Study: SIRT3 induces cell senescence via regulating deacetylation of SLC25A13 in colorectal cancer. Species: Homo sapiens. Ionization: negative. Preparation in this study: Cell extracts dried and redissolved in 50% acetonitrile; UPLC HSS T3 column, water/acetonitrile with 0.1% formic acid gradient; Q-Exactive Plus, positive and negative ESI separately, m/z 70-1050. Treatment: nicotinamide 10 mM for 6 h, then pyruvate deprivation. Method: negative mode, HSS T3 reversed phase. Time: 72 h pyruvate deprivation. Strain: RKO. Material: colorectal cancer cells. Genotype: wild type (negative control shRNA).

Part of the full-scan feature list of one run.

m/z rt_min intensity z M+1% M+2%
606.0316 2.86 5.5e5 - - -
251.9116 2.86 3.4e5 - - -
460.0270 2.86 3.2e5 - - -
292.9245 2.86 2.3e5 - - -
660.9870 2.86 1.8e5 - - -
814.0555 2.86 1.8e5 - - -
189.8564 2.87 2.2e5 - - -
991.1098 2.87 2.1e5 - - -
290.9277 2.87 2.0e5 - - -
99.0068 2.89 9.1e5 - - -
350.1078 2.89 1.9e5 - - -
307.0323 2.91 6.7e5 - - -
302.0981 2.91 5.8e5 - - -
233.9454 2.91 2.9e5 - - -
656.9880 2.91 2.6e5 - - -
267.0975 2.91 1.7e5 - - -
261.9405 2.92 6.5e5 - - -
176.9732 2.92 2.0e5 - - -
134.0453 2.94 1.7e6 - - -
347.0383 2.94 1.6e6 - - -
364.0806 2.94 9.2e5 1 17 -
130.0854 2.96 9.4e5 - - -
691.0500 2.96 2.1e5 - - -
96.9582 2.97 1.3e6 - - -
287.9562 2.97 3.0e5 - - -
402.9931 2.97 2.9e5 - - -
206.9871 2.97 2.4e5 - - -
301.0240 2.97 2.2e5 - - -
164.0335 2.97 1.7e5 - - -
257.0267 2.99 1.2e6 1 12 -
216.9427 2.99 4.3e5 - - -
236.9768 2.99 2.4e5 - - -
206.9137 2.99 2.3e5 - - -
348.0418 2.99 2.1e5 - - -
606.1522 2.99 1.9e5 - - -
700.9941 2.99 1.8e5 - - -
173.0914 2.99 1.6e5 - - -
217.1179 3.01 6.5e5 - - -
117.0131 3.01 2.7e5 - - -
304.0323 3.01 1.9e5 - - -
99.0069 3.02 1.2e6 - - -
185.0050 3.02 1.0e6 - - -
201.9953 3.02 8.8e5 - - -
638.0620 3.02 4.2e5 - - -
257.9460 3.02 4.0e5 - - -
302.0319 3.02 1.8e5 - - -
142.0490 3.04 9.7e5 - - -
634.0321 3.04 5.1e5 2 44 -
347.0291 3.06 4.1e5 - - -
96.8357 3.06 3.7e5 - - -
214.9947 3.06 2.7e5 - - -
200.9701 3.06 1.9e5 - - -
713.0311 3.06 1.7e5 - - -
130.0490 3.07 2.2e6 - - -
130.0854 3.07 1.8e6 - - -
88.0385 3.07 5.8e5 - - -
117.0204 3.07 5.4e5 - - -
117.0225 3.07 2.5e5 - - -
936.0679 3.07 2.2e5 - - -
117.0581 3.07 1.6e5 - - -
609.0798 3.09 9.9e5 - - -
604.0561 3.09 2.8e5 - - -
432.1181 3.09 2.3e5 - - -
116.0698 3.09 1.9e5 - - -
622.0656 3.11 3.7e5 - - -
353.0764 3.11 2.0e5 - - -
607.1262 3.11 1.8e5 - - -
361.0876 3.12 3.7e5 - - -
607.1151 3.12 1.6e5 - - -
147.0280 3.14 1.3e6 - - -
116.0334 3.14 1.2e6 - - -
231.0972 3.14 1.1e6 1 12 -
321.0137 3.14 5.2e5 - - -
213.0865 3.14 2.8e5 - - -
936.5690 3.14 1.8e5 - - -
89.0194 3.14 1.7e5 - - -
134.0453 3.16 1.8e6 - - -
127.0130 3.16 1.4e6 - - -
144.0647 3.16 7.3e5 - - -
438.1167 3.16 2.2e5 - - -
681.5153 3.16 1.8e5 - - -
635.0316 3.16 1.7e5 1 63 -
91.0018 3.17 9.7e5 - - -
698.0745 3.17 8.8e5 2 61 -
606.1234 3.17 8.2e5 - - -
606.1123 3.17 7.6e5 - - -
363.1058 3.17 5.4e5 - - -
793.0852 3.17 2.6e5 1 39 -
280.0122 3.17 2.0e5 - - -
162.0754 3.17 1.9e5 - - -
88.0385 3.19 1.0e6 - - -
365.1009 3.19 2.5e5 - - -
275.0087 3.21 6.1e5 - - -
198.0729 3.21 2.2e5 - - -
131.0888 3.21 2.1e5 - - -
146.0804 3.21 1.7e5 - - -
101.0225 3.22 2.0e6 - - -
317.0193 3.22 4.7e5 1 22 -
96.9582 3.24 1.1e6 - - -
276.0164 3.24 1.0e6 - - -
